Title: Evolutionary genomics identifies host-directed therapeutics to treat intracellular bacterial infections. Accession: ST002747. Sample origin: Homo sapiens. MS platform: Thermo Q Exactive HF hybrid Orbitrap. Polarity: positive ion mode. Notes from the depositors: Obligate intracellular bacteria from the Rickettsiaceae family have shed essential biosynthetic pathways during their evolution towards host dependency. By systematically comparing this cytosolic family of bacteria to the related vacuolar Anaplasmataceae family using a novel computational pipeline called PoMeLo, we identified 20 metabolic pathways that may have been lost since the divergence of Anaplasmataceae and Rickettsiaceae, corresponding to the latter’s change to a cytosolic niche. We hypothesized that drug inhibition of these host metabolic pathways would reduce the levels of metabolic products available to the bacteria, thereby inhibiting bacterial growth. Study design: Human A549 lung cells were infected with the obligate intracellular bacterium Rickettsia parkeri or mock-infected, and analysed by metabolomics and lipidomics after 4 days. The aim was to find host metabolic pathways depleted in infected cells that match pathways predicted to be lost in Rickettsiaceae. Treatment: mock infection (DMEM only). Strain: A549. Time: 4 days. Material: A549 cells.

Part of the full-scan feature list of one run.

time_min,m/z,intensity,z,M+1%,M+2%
9.59,1523.054,1.1e6,1,96,39
9.59,914.796,1.0e6,1,62,-
9.60,354.744,1.8e6,2,53,-
9.60,838.777,1.6e6,1,32,-
9.60,989.837,1.5e6,-,-,-
9.60,1504.102,1.4e6,1,57,-
9.60,1459.028,1.1e6,1,58,58
9.60,1419.214,1.1e6,1,94,-
9.60,355.009,1.1e6,2,28,-
9.60,924.800,1.0e6,-,-,-
9.60,771.647,9.6e5,1,56,-
9.61,575.504,8.7e6,1,41,11
9.61,549.487,1.8e6,-,-,-
9.61,808.728,1.7e6,1,36,-
9.61,354.758,1.3e6,2,51,-
9.61,1489.085,1.3e6,1,97,54
9.61,959.782,1.0e6,-,-,-
9.62,822.747,3.0e6,1,42,-
9.62,1038.849,1.1e6,1,82,-
9.62,1064.864,9.6e5,1,86,-
9.62,1022.812,8.9e5,-,-,-
9.62,836.771,8.0e6,1,59,-
9.62,850.785,5.8e6,1,61,21
9.64,995.789,1.1e7,1,40,-
9.64,1503.098,1.9e6,-,-,-
9.64,493.425,1.3e6,-,-,-
9.64,495.441,1.3e6,-,-,-
9.64,1541.366,1.2e6,1,95,62
9.64,230.175,8.7e5,-,-,-
9.65,849.774,3.4e6,-,-,-
9.65,760.585,1.3e6,1,54,-
9.66,833.736,7.2e6,1,49,-
9.66,1449.972,5.6e6,-,-,-
9.66,301.788,2.9e6,-,-,-
9.66,1451.986,2.7e6,1,44,-
9.66,1567.382,2.3e6,1,108,-
9.66,603.535,1.2e6,-,-,-
9.66,1529.117,9.0e5,-,-,-
9.67,1427.995,7.9e6,1,88,46
9.67,601.519,2.2e6,1,52,-
9.68,848.769,5.8e6,-,-,-
9.68,521.457,5.1e6,-,-,-
9.68,519.441,1.2e6,-,-,-
9.68,813.638,1.1e6,1,49,-
9.69,907.759,3.2e6,-,-,-
9.69,1593.399,1.9e6,-,-,-
9.69,1530.118,8.5e5,-,-,-
9.69,830.723,4.6e6,-,-,-
9.69,548.476,2.1e6,-,-,-
9.69,1569.387,1.3e6,-,-,-
9.69,313.143,8.7e5,-,-,-
9.70,1450.979,5.2e6,-,-,-
9.70,1449.036,3.7e6,-,-,-
9.70,522.460,1.6e6,-,-,-
9.71,821.735,1.1e7,-,-,-
9.71,906.755,4.8e6,-,-,-
9.71,797.663,3.7e6,1,56,23
9.71,1594.400,1.8e6,1,58,-
9.71,818.651,1.2e6,-,-,-
9.71,547.472,5.5e6,-,-,-
9.71,301.797,2.9e6,-,-,-
9.73,831.726,2.8e6,-,-,-
9.74,874.785,5.5e6,1,64,-
9.75,823.679,6.5e6,1,58,-
9.75,856.739,4.5e6,-,-,-
9.75,1475.988,2.7e6,1,72,35
9.75,933.773,1.5e6,-,-,-
9.75,1475.053,1.5e6,-,-,-
9.75,886.773,1.4e6,-,-,-
9.75,624.641,1.3e6,1,44,-
9.75,424.363,1.1e6,-,-,-
9.77,1407.006,5.0e6,1,94,39
9.77,1454.012,3.0e6,1,88,-
9.77,840.656,9.0e5,-,-,-
9.78,857.742,2.5e6,-,-,-
9.78,932.770,2.2e6,-,-,-
9.80,970.786,9.5e6,1,68,-
9.80,1415.995,2.2e6,-,-,-
9.80,1438.980,1.7e6,1,46,-
9.80,839.654,1.4e6,-,-,-
9.80,825.685,1.2e6,-,-,-
9.81,865.668,1.1e6,-,-,-
9.82,938.818,2.6e6,1,64,-
9.82,1416.998,2.4e6,1,60,-
9.82,573.488,1.7e6,-,-,-
9.82,1049.899,1.2e6,-,-,-
9.82,1437.034,9.7e5,-,-,-
9.83,780.708,4.9e6,-,-,-
9.83,301.798,1.1e6,-,-,-
9.83,952.832,3.6e6,1,67,-
9.83,1437.973,1.9e6,-,-,-
9.83,1522.056,8.6e5,-,-,-
9.83,1023.882,8.5e5,1,85,-
9.84,928.832,1.1e7,1,65,-
9.84,1497.053,6.0e6,1,85,49
9.84,873.697,1.7e6,1,67,-
9.84,638.656,1.5e6,-,-,-
9.85,1459.037,8.0e6,-,-,-
9.86,899.710,6.6e6,1,64,-
9.86,849.695,5.7e6,1,56,-
